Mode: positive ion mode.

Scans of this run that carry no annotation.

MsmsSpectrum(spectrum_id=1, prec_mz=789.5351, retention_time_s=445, peakList={83.085: 3, 343.317: 3, 347.196: 2, 353.284: 3, 354.332: 3, 398.699: 3, 419.328: 2, 427.283: 3, 436.234: 3, 486.908: 4, 592.092: 3, 595.986: 3, 603.531: 6, 604.541: 3, 606.394: 3, 665.388: 2, 715.420: 3, 739.470: 4, 785.574: 2, 785.958: 3, 787.556: 3, 789.531: 100})

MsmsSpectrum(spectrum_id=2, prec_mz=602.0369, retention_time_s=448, peakList={111.077: 6, 119.087: 6, 133.083: 13, 136.931: 6, 171.140: 6, 177.114: 10, 197.118: 6, 239.149: 8, 277.159: 6, 304.221: 7, 311.297: 40, 312.280: 9, 313.298: 7, 343.263: 7, 453.323: 6, 569.342: 6, 590.770: 7, 598.378: 6, 598.888: 30, 599.399: 16, 599.488: 6, 602.035: 100})

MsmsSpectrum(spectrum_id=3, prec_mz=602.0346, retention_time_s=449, peakList={89.060: 6, 133.085: 5, 163.104: 4, 182.057: 5, 188.100: 5, 195.092: 6, 210.118: 5, 215.129: 7, 309.283: 6, 311.294: 20, 311.344: 6, 312.294: 9, 505.942: 5, 568.328: 7, 582.853: 4, 589.284: 5, 598.385: 6, 598.896: 25, 599.351: 6, 599.387: 7, 599.861: 8, 602.033: 100})

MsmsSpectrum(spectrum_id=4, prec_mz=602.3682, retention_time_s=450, peakList={129.088: 7, 133.081: 14, 220.948: 7, 232.128: 6, 294.841: 6, 299.124: 6, 303.175: 10, 309.295: 13, 311.296: 25, 413.236: 7, 491.284: 8, 594.704: 7, 595.044: 7, 596.201: 8, 598.888: 11, 598.919: 11, 598.976: 7, 599.352: 8, 599.410: 16, 599.885: 13, 600.366: 19, 602.367: 100})

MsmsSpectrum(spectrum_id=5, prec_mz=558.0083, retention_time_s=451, peakList={133.087: 5, 164.924: 5, 208.019: 6, 236.041: 6, 311.293: 15, 312.302: 5, 466.227: 5, 489.428: 8, 525.353: 5, 527.369: 5, 531.042: 7, 548.136: 6, 553.067: 5, 554.309: 7, 554.358: 5, 554.876: 10, 555.369: 8, 555.413: 6, 555.875: 7, 556.222: 6, 556.329: 5, 558.007: 100})

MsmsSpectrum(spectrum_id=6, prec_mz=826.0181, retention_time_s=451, peakList={87.043: 7, 155.102: 6, 187.144: 5, 194.888: 4, 239.203: 4, 311.297: 38, 312.298: 9, 313.302: 10, 387.347: 6, 481.303: 7, 576.471: 5, 686.545: 10, 704.842: 6, 779.733: 6, 813.445: 5, 818.632: 5, 822.002: 8, 822.512: 7, 822.606: 9, 823.047: 10, 823.547: 15, 826.017: 100})

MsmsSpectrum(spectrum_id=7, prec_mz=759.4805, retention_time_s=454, peakList={90.978: 4, 101.062: 4, 122.061: 4, 155.099: 4, 177.112: 6, 184.074: 4, 221.143: 3, 287.170: 4, 311.299: 7, 332.249: 4, 351.219: 5, 527.235: 3, 566.864: 5, 578.514: 6, 588.366: 4, 662.470: 4, 702.654: 6, 756.431: 6, 756.997: 19, 757.463: 10, 757.515: 12, 759.483: 100})

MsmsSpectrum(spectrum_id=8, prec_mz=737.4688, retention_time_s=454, peakList={133.087: 3, 177.113: 6, 221.136: 6, 243.155: 3, 266.163: 3, 267.838: 3, 311.296: 22, 312.296: 9, 416.252: 4, 497.310: 5, 625.384: 3, 683.324: 3, 715.954: 4, 726.462: 5, 733.437: 4, 733.533: 5, 734.439: 5, 734.502: 6, 734.980: 6, 735.475: 9, 735.559: 4, 737.467: 100})

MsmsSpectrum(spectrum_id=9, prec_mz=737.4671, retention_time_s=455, peakList={89.060: 5, 133.084: 4, 177.111: 4, 221.134: 3, 311.242: 3, 311.293: 11, 312.294: 5, 398.917: 2, 447.253: 2, 499.327: 3, 519.433: 3, 591.309: 3, 669.383: 2, 725.953: 3, 733.515: 7, 733.996: 2, 734.335: 2, 734.526: 7, 734.739: 3, 735.475: 6, 735.521: 6, 737.466: 100})

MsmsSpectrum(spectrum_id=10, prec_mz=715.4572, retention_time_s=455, peakList={89.062: 5, 117.094: 3, 133.084: 4, 175.088: 2, 183.126: 3, 221.146: 3, 223.964: 3, 254.144: 4, 265.169: 3, 283.264: 3, 288.894: 3, 301.070: 2, 311.291: 16, 400.954: 2, 527.308: 3, 529.274: 2, 645.443: 3, 683.917: 3, 712.399: 3, 712.962: 7, 713.479: 6, 715.452: 100})

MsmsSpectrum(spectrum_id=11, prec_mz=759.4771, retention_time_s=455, peakList={87.038: 3, 117.093: 3, 133.087: 6, 155.100: 3, 199.129: 4, 209.122: 4, 241.146: 5, 243.149: 6, 297.169: 4, 311.288: 5, 312.300: 3, 377.211: 4, 555.353: 3, 591.329: 7, 670.521: 5, 715.946: 3, 734.460: 3, 737.998: 3, 755.522: 4, 757.006: 8, 757.500: 6, 759.478: 100})

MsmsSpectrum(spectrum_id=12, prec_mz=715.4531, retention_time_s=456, peakList={131.070: 2, 144.077: 2, 163.109: 2, 177.135: 2, 199.119: 3, 221.143: 2, 260.212: 2, 265.171: 4, 311.293: 18, 312.290: 5, 313.333: 2, 353.227: 2, 365.770: 2, 614.361: 2, 624.898: 2, 669.030: 2, 700.050: 2, 709.113: 2, 712.423: 2, 712.976: 11, 713.474: 10, 715.452: 100})

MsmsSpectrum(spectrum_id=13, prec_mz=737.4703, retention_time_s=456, peakList={177.122: 5, 191.025: 3, 243.155: 3, 302.167: 3, 311.261: 3, 311.296: 24, 312.295: 8, 400.349: 3, 413.828: 4, 419.961: 3, 427.286: 3, 432.298: 3, 476.260: 3, 673.874: 3, 691.395: 5, 704.400: 3, 733.498: 3, 733.973: 3, 734.548: 8, 734.996: 7, 735.500: 11, 737.466: 100})

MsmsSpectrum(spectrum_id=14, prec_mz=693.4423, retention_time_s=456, peakList={133.082: 4, 210.117: 5, 221.137: 6, 243.165: 5, 271.992: 4, 283.033: 4, 299.216: 4, 311.296: 28, 312.298: 8, 341.246: 4, 487.225: 5, 515.318: 4, 649.547: 4, 656.339: 4, 661.920: 4, 682.942: 4, 689.534: 4, 690.425: 4, 690.494: 11, 690.968: 12, 691.451: 12, 693.437: 100})

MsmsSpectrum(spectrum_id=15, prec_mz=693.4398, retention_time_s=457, peakList={89.062: 3, 107.086: 2, 133.083: 3, 188.102: 4, 199.093: 2, 265.163: 3, 311.297: 16, 312.289: 4, 315.291: 2, 337.102: 2, 389.340: 2, 459.386: 2, 486.345: 2, 619.415: 2, 677.909: 2, 683.060: 2, 689.486: 2, 690.434: 2, 690.490: 6, 690.962: 7, 691.464: 11, 693.439: 100})

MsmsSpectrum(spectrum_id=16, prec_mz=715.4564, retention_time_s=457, peakList={133.088: 9, 137.058: 3, 175.101: 4, 216.101: 3, 254.138: 4, 307.263: 3, 311.293: 20, 332.162: 3, 415.134: 3, 415.348: 5, 509.410: 3, 587.034: 3, 614.494: 3, 671.426: 3, 678.383: 3, 701.713: 4, 711.952: 7, 712.471: 3, 712.548: 3, 712.971: 10, 713.477: 13, 715.454: 100})

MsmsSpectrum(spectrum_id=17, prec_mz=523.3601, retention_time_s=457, peakList={89.059: 13, 125.132: 14, 185.076: 9, 186.082: 9, 209.079: 10, 227.241: 12, 228.089: 10, 245.089: 15, 263.214: 9, 271.153: 10, 307.022: 8, 309.284: 13, 339.290: 20, 369.951: 9, 466.294: 8, 507.434: 11, 520.212: 10, 521.252: 10, 521.346: 29, 523.355: 100})

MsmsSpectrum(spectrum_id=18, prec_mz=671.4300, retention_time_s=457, peakList={87.043: 3, 97.105: 2, 133.085: 5, 176.099: 2, 199.129: 4, 261.190: 2, 265.166: 2, 274.079: 2, 311.296: 18, 312.295: 3, 348.277: 2, 360.262: 2, 371.108: 2, 397.350: 2, 449.352: 2, 563.365: 2, 638.421: 2, 646.884: 2, 668.430: 3, 668.954: 6, 669.468: 3, 671.426: 100})

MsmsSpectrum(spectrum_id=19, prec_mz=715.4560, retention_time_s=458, peakList={85.104: 5, 103.074: 4, 155.015: 4, 231.123: 5, 272.916: 4, 311.304: 22, 330.320: 6, 367.235: 5, 452.275: 5, 541.297: 5, 576.394: 4, 603.368: 6, 612.368: 4, 648.797: 5, 671.404: 5, 693.486: 5, 701.867: 4, 711.936: 10, 712.451: 4, 713.266: 4, 713.466: 12, 715.452: 100})

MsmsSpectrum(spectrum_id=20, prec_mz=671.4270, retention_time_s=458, peakList={87.051: 4, 88.950: 2, 89.058: 2, 142.944: 3, 177.109: 4, 205.077: 3, 223.024: 3, 273.072: 2, 311.297: 17, 312.298: 4, 332.290: 4, 355.293: 2, 409.290: 2, 577.465: 3, 625.299: 2, 667.496: 3, 668.469: 2, 668.889: 4, 668.949: 6, 668.997: 3, 669.440: 10, 671.427: 100})

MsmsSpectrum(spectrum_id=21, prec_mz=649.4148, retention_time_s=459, peakList={108.090: 3, 174.069: 3, 177.116: 4, 244.163: 4, 247.094: 2, 311.267: 4, 311.296: 16, 312.295: 5, 313.315: 3, 334.298: 3, 485.306: 3, 570.373: 3, 591.893: 2, 608.334: 2, 635.658: 3, 645.483: 2, 646.456: 4, 646.935: 4, 646.985: 4, 647.431: 7, 647.498: 4, 649.415: 100})

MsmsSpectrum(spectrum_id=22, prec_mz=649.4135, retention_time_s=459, peakList={83.049: 2, 89.058: 2, 177.109: 2, 178.109: 2, 279.158: 4, 285.279: 2, 295.165: 2, 299.117: 2, 311.294: 16, 316.198: 3, 493.354: 2, 533.430: 3, 574.738: 3, 613.424: 2, 619.385: 3, 620.909: 3, 644.927: 2, 646.392: 3, 646.463: 6, 646.937: 3, 647.451: 7, 649.413: 100})

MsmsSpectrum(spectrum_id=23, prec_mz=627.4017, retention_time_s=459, peakList={97.064: 3, 125.993: 3, 177.131: 3, 246.920: 4, 247.935: 3, 268.934: 3, 288.934: 3, 311.295: 9, 317.157: 5, 365.769: 3, 421.361: 3, 527.408: 3, 529.328: 3, 546.813: 3, 560.026: 3, 623.858: 4, 624.040: 22, 624.392: 5, 624.936: 8, 625.038: 3, 625.430: 3, 627.402: 100})

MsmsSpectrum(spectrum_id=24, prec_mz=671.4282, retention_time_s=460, peakList={177.110: 5, 198.181: 4, 199.127: 5, 200.141: 3, 265.163: 3, 309.278: 3, 311.291: 16, 312.292: 6, 393.283: 3, 443.383: 4, 462.204: 3, 579.923: 6, 644.557: 4, 655.358: 4, 661.422: 4, 668.401: 4, 668.487: 3, 669.072: 5, 669.443: 7, 669.500: 3, 669.925: 3, 671.428: 100})

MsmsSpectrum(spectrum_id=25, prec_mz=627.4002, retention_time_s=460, peakList={89.063: 4, 133.085: 3, 155.096: 4, 177.124: 4, 199.128: 9, 221.185: 3, 267.955: 3, 311.060: 3, 311.149: 4, 311.291: 9, 459.256: 4, 470.368: 4, 525.087: 3, 623.024: 3, 623.880: 6, 624.032: 25, 624.410: 3, 624.891: 5, 624.925: 4, 625.031: 3, 625.414: 7, 627.401: 100})

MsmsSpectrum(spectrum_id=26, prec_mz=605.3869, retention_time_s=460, peakList={89.062: 3, 90.979: 3, 137.133: 3, 155.100: 2, 175.133: 2, 230.146: 2, 235.088: 3, 254.134: 3, 302.946: 3, 311.290: 12, 312.295: 3, 327.144: 2, 393.209: 3, 463.251: 2, 601.438: 4, 602.369: 3, 602.432: 8, 603.298: 3, 603.376: 4, 603.434: 5, 603.541: 3, 605.385: 100})

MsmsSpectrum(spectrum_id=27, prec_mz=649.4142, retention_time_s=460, peakList={145.123: 3, 175.118: 3, 263.211: 3, 291.173: 2, 311.294: 13, 429.239: 3, 449.321: 3, 457.277: 3, 457.341: 3, 468.254: 2, 569.378: 3, 583.370: 3, 587.583: 3, 605.879: 3, 645.485: 5, 646.401: 6, 646.451: 11, 646.950: 3, 647.320: 4, 647.424: 8, 647.457: 11, 649.415: 100})

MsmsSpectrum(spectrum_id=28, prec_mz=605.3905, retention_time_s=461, peakList={87.043: 1, 89.062: 2, 133.089: 2, 177.115: 4, 260.126: 1, 311.295: 11, 312.298: 4, 335.180: 2, 365.251: 1, 461.769: 2, 561.303: 1, 576.871: 2, 594.400: 3, 594.910: 2, 599.383: 1, 602.379: 2, 602.430: 11, 602.891: 4, 603.369: 4, 603.423: 7, 603.882: 3, 605.386: 100})

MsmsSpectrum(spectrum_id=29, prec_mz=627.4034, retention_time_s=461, peakList={95.091: 4, 124.087: 5, 133.087: 5, 215.145: 4, 247.209: 4, 248.920: 5, 265.170: 5, 272.131: 6, 311.296: 18, 313.298: 4, 315.025: 4, 324.860: 4, 343.244: 4, 352.977: 4, 616.422: 4, 624.035: 17, 624.389: 5, 624.928: 4, 625.034: 10, 625.395: 7, 625.445: 4, 627.401: 100})

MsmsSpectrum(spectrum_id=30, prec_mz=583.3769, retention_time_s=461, peakList={117.090: 3, 127.036: 4, 217.039: 5, 218.092: 4, 229.057: 4, 255.149: 5, 302.939: 4, 311.297: 28, 312.294: 12, 387.783: 7, 423.050: 5, 546.384: 5, 548.660: 5, 561.315: 4, 565.370: 4, 565.454: 5, 573.867: 4, 580.847: 4, 581.206: 6, 581.365: 10, 581.857: 12, 583.376: 100})

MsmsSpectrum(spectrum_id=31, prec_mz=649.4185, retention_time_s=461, peakList={89.060: 7, 133.088: 6, 137.059: 4, 199.148: 4, 235.082: 5, 260.009: 6, 311.301: 16, 315.305: 8, 431.301: 4, 589.917: 4, 623.852: 6, 638.936: 5, 645.448: 7, 645.721: 6, 645.824: 5, 645.909: 5, 646.345: 4, 646.409: 12, 646.452: 24, 646.503: 7, 647.450: 5, 649.416: 100})

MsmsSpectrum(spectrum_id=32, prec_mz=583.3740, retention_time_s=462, peakList={87.042: 2, 133.086: 6, 177.104: 2, 221.141: 2, 250.151: 3, 265.161: 3, 283.201: 3, 306.670: 2, 311.296: 7, 387.335: 3, 412.028: 3, 414.737: 2, 465.249: 2, 491.081: 2, 527.303: 2, 560.977: 2, 580.422: 3, 580.903: 2, 581.372: 9, 581.431: 4, 581.860: 5, 583.373: 100})

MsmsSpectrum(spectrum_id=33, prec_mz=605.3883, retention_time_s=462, peakList={80.949: 4, 113.133: 3, 128.074: 4, 133.091: 3, 155.099: 5, 177.115: 4, 199.131: 4, 216.061: 4, 217.171: 4, 220.127: 4, 311.293: 12, 312.300: 15, 315.293: 3, 486.955: 3, 505.359: 3, 601.440: 5, 602.440: 6, 602.472: 7, 602.889: 4, 603.340: 5, 603.880: 4, 605.390: 100})

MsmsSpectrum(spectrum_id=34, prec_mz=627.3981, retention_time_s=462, peakList={90.977: 6, 131.070: 6, 224.086: 5, 227.991: 6, 243.938: 6, 285.179: 8, 289.961: 6, 310.276: 5, 311.296: 14, 364.063: 7, 478.007: 8, 616.473: 6, 623.041: 6, 623.892: 6, 624.035: 35, 624.361: 7, 624.923: 9, 625.010: 14, 625.070: 10, 625.406: 6, 625.877: 8, 627.402: 100})

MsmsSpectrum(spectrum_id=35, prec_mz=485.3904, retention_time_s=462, peakList={93.069: 4, 135.082: 4, 142.090: 7, 162.109: 4, 173.135: 6, 196.082: 4, 206.986: 4, 217.164: 4, 221.116: 3, 231.197: 5, 278.140: 4, 288.923: 4, 317.176: 5, 482.362: 8, 482.968: 6, 483.201: 3, 483.378: 4, 485.383: 100})

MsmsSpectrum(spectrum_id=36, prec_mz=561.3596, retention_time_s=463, peakList={83.087: 2, 131.072: 2, 155.049: 3, 164.010: 2, 231.060: 2, 243.171: 2, 254.142: 2, 311.300: 16, 312.302: 5, 313.311: 2, 440.237: 2, 479.402: 2, 527.254: 3, 539.706: 2, 550.390: 2, 550.863: 3, 558.047: 2, 558.404: 5, 559.348: 11, 559.508: 2, 559.859: 5, 561.359: 100})

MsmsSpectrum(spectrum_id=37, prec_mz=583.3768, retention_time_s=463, peakList={80.948: 3, 89.061: 3, 155.102: 3, 177.116: 7, 181.947: 3, 183.208: 3, 187.131: 2, 207.120: 3, 232.129: 3, 298.278: 3, 311.293: 6, 313.287: 4, 397.288: 3, 466.311: 3, 485.317: 3, 558.012: 4, 567.484: 3, 568.729: 4, 581.363: 4, 581.394: 7, 581.865: 5, 583.376: 100})

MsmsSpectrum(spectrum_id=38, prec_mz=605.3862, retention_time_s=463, peakList={90.975: 7, 98.024: 4, 133.085: 3, 138.136: 3, 199.133: 4, 219.160: 3, 305.168: 3, 311.289: 16, 312.296: 3, 320.255: 4, 337.312: 5, 409.178: 3, 411.488: 4, 583.808: 3, 594.408: 5, 602.372: 6, 602.436: 4, 602.467: 4, 602.903: 4, 603.416: 10, 603.877: 3, 605.386: 100})

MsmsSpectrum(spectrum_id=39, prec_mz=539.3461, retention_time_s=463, peakList={77.104: 5, 89.061: 5, 107.058: 7, 120.066: 5, 125.096: 6, 244.997: 7, 268.272: 6, 281.293: 5, 306.063: 6, 311.294: 45, 363.004: 5, 397.279: 5, 404.045: 6, 437.183: 5, 528.341: 7, 529.329: 5, 536.339: 7, 537.312: 11, 537.341: 9, 537.802: 6, 537.841: 8, 539.346: 100})

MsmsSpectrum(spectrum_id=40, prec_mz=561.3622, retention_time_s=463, peakList={99.122: 2, 109.099: 3, 113.131: 2, 124.081: 3, 157.128: 2, 177.118: 5, 210.113: 5, 234.158: 5, 237.128: 3, 307.078: 2, 311.297: 17, 343.743: 3, 385.234: 3, 475.326: 2, 483.354: 4, 543.649: 3, 558.403: 7, 558.877: 3, 559.121: 3, 559.343: 9, 559.565: 2, 561.360: 100})

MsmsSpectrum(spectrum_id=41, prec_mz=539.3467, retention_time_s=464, peakList={85.064: 4, 133.087: 4, 175.105: 3, 207.160: 4, 221.134: 4, 223.078: 4, 245.076: 3, 249.044: 3, 311.294: 15, 312.297: 8, 355.316: 3, 367.196: 5, 452.732: 3, 460.814: 6, 463.295: 3, 536.340: 5, 537.348: 10, 537.391: 6, 537.445: 3, 537.539: 3, 537.845: 9, 539.350: 100})

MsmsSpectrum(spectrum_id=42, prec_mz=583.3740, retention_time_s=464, peakList={83.083: 3, 89.059: 8, 133.083: 3, 169.119: 5, 171.065: 3, 197.086: 3, 311.294: 17, 312.291: 5, 322.017: 3, 369.051: 3, 396.361: 3, 423.361: 3, 483.378: 3, 495.986: 3, 523.243: 3, 555.637: 5, 579.856: 3, 579.967: 3, 580.901: 3, 581.346: 8, 581.469: 5, 583.375: 100})

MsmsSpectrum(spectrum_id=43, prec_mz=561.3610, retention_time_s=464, peakList={80.949: 6, 175.150: 4, 282.296: 7, 297.177: 4, 311.300: 5, 312.293: 4, 369.216: 6, 377.211: 4, 459.258: 4, 475.263: 4, 479.248: 4, 501.982: 5, 517.995: 4, 519.742: 3, 558.362: 4, 558.873: 10, 559.356: 9, 559.481: 5, 559.854: 4, 561.361: 100})

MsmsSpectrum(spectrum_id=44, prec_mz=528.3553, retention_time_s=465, peakList={106.043: 45, 191.183: 38, 210.118: 34, 227.065: 28, 261.007: 57, 283.263: 40, 311.294: 100, 312.306: 33, 321.030: 43, 387.067: 29, 486.364: 28, 495.341: 43, 499.320: 33, 511.736: 29, 512.285: 48, 525.355: 48, 525.843: 41, 526.353: 69, 526.373: 84})

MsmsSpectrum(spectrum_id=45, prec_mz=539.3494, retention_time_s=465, peakList={85.101: 5, 111.117: 4, 143.070: 4, 211.096: 6, 238.115: 5, 256.262: 3, 260.060: 4, 270.979: 3, 311.305: 6, 355.148: 3, 377.212: 3, 387.299: 5, 429.269: 3, 455.280: 3, 483.288: 3, 531.571: 6, 537.379: 5, 537.444: 3, 539.349: 100})

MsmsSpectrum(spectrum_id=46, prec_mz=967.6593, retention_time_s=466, peakList={184.068: 3, 278.215: 4, 309.272: 4, 311.289: 3, 311.350: 5, 313.311: 5, 363.679: 3, 561.864: 3, 652.793: 3, 658.900: 3, 760.947: 3, 767.400: 3, 789.529: 3, 855.343: 3, 925.541: 3, 963.523: 3, 963.618: 9, 964.622: 10, 965.278: 3, 965.643: 12, 966.087: 3, 967.653: 100})

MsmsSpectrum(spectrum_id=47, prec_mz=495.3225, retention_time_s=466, peakList={133.064: 3, 133.078: 3, 137.092: 2, 166.134: 4, 181.082: 2, 217.123: 2, 271.132: 2, 311.300: 12, 312.303: 2, 319.142: 3, 361.038: 2, 379.247: 2, 391.046: 2, 429.330: 2, 435.352: 2, 454.859: 2, 461.018: 2, 461.325: 2, 493.297: 5, 493.349: 4, 493.809: 7, 495.321: 100})

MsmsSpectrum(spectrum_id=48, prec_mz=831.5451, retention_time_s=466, peakList={169.159: 7, 235.130: 8, 312.298: 20, 315.193: 13, 352.920: 9, 463.320: 7, 500.297: 11, 541.020: 10, 607.434: 7, 623.973: 8, 640.342: 6, 640.894: 10, 678.753: 10, 687.403: 11, 707.463: 8, 770.037: 8, 798.385: 8, 805.501: 7, 811.533: 7, 828.495: 7, 829.545: 11, 831.541: 100})

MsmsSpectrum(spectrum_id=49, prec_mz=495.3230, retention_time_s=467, peakList={80.942: 3, 89.057: 4, 128.015: 3, 131.070: 2, 133.080: 3, 164.104: 4, 179.176: 2, 183.146: 2, 199.089: 2, 271.145: 4, 311.294: 14, 312.293: 4, 325.140: 2, 401.957: 2, 422.003: 3, 437.869: 3, 453.339: 5, 479.246: 2, 493.296: 8, 493.363: 5, 493.802: 3, 495.324: 100})

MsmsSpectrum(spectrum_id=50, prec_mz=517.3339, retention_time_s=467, peakList={223.147: 4, 253.141: 4, 272.157: 3, 293.132: 3, 311.291: 10, 312.308: 5, 384.202: 3, 429.105: 4, 451.145: 4, 460.324: 3, 463.403: 3, 479.270: 3, 480.983: 3, 514.382: 3, 514.441: 3, 515.063: 4, 515.321: 8, 515.469: 3, 517.338: 100})

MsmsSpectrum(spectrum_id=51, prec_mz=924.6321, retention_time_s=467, peakList={131.070: 2, 184.128: 2, 202.047: 2, 247.956: 2, 250.914: 2, 312.308: 2, 313.125: 3, 423.028: 2, 433.272: 2, 512.207: 2, 547.670: 2, 573.834: 3, 639.360: 4, 649.412: 2, 704.493: 2, 905.389: 2, 917.472: 2, 920.602: 4, 920.660: 2, 921.598: 5, 922.009: 13, 924.629: 100})

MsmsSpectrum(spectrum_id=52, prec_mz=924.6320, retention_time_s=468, peakList={168.083: 2, 184.071: 2, 184.871: 2, 264.909: 2, 331.216: 4, 419.334: 2, 467.288: 3, 487.229: 3, 639.348: 4, 649.084: 2, 652.400: 2, 677.971: 4, 729.411: 3, 846.810: 3, 865.555: 2, 919.584: 3, 921.917: 2, 922.005: 12, 922.628: 7, 922.713: 3, 922.997: 2, 924.628: 100})

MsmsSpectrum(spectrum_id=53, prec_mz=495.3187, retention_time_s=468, peakList={104.977: 7, 133.080: 4, 221.151: 4, 311.325: 6, 339.287: 3, 377.082: 3, 458.344: 4, 464.844: 4, 488.237: 6, 492.172: 5, 493.295: 9, 493.373: 3, 495.322: 100})

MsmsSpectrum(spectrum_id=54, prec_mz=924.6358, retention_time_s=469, peakList={118.976: 3, 242.855: 3, 255.138: 3, 274.233: 4, 393.203: 4, 399.247: 6, 409.183: 5, 431.946: 3, 511.028: 3, 549.392: 4, 640.363: 3, 677.978: 3, 789.984: 3, 887.026: 4, 897.372: 3, 914.720: 3, 921.693: 4, 921.985: 11, 922.028: 11, 922.483: 4, 922.663: 3, 924.628: 100})

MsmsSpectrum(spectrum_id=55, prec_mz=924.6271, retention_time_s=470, peakList={205.061: 6, 206.078: 8, 213.124: 5, 226.965: 5, 269.052: 7, 315.859: 8, 333.180: 5, 356.322: 4, 391.208: 4, 465.280: 5, 552.935: 4, 586.748: 5, 677.548: 8, 701.587: 5, 831.317: 4, 884.635: 5, 914.526: 7, 921.616: 5, 921.951: 5, 922.015: 13, 923.016: 6, 924.634: 100})

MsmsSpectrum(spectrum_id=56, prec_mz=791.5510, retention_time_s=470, peakList={124.998: 1, 133.083: 1, 311.291: 1, 312.302: 2, 313.279: 1, 404.216: 1, 423.362: 1, 497.352: 1, 507.283: 2, 508.274: 1, 603.542: 1, 702.998: 1, 717.874: 1, 730.468: 1, 758.757: 1, 787.517: 2, 788.515: 2, 789.491: 1, 789.571: 1, 791.548: 100})

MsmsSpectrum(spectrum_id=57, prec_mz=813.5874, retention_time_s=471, peakList={133.089: 17, 151.152: 7, 177.107: 11, 184.074: 9, 233.120: 8, 263.193: 7, 302.210: 6, 309.275: 13, 311.245: 6, 311.297: 100, 312.305: 32, 341.046: 8, 341.331: 6, 455.158: 7, 673.450: 6, 703.468: 6, 798.529: 6, 809.528: 7, 810.002: 10, 810.039: 6, 810.516: 10, 813.588: 12})

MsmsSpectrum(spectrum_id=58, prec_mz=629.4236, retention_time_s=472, peakList={111.110: 4, 124.929: 5, 125.095: 3, 162.990: 5, 164.033: 5, 199.081: 4, 225.113: 5, 229.091: 6, 270.098: 4, 285.023: 6, 309.276: 5, 311.291: 3, 319.133: 3, 363.119: 3, 363.163: 4, 529.268: 3, 571.400: 10, 626.351: 4, 627.363: 4, 627.451: 7, 627.631: 4, 629.427: 100})

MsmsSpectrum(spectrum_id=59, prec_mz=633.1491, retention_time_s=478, peakList={118.082: 4, 139.085: 4, 177.116: 4, 226.035: 6, 281.052: 8, 287.004: 4, 299.073: 7, 310.761: 4, 311.292: 45, 312.294: 6, 313.286: 5, 333.254: 5, 349.204: 4, 372.104: 6, 373.096: 5, 403.201: 5, 417.360: 6, 449.254: 4, 572.406: 5, 630.427: 7, 631.435: 19, 633.146: 100})

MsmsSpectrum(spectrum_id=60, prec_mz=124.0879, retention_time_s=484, peakList={84.063: 3, 116.971: 3, 124.087: 100})
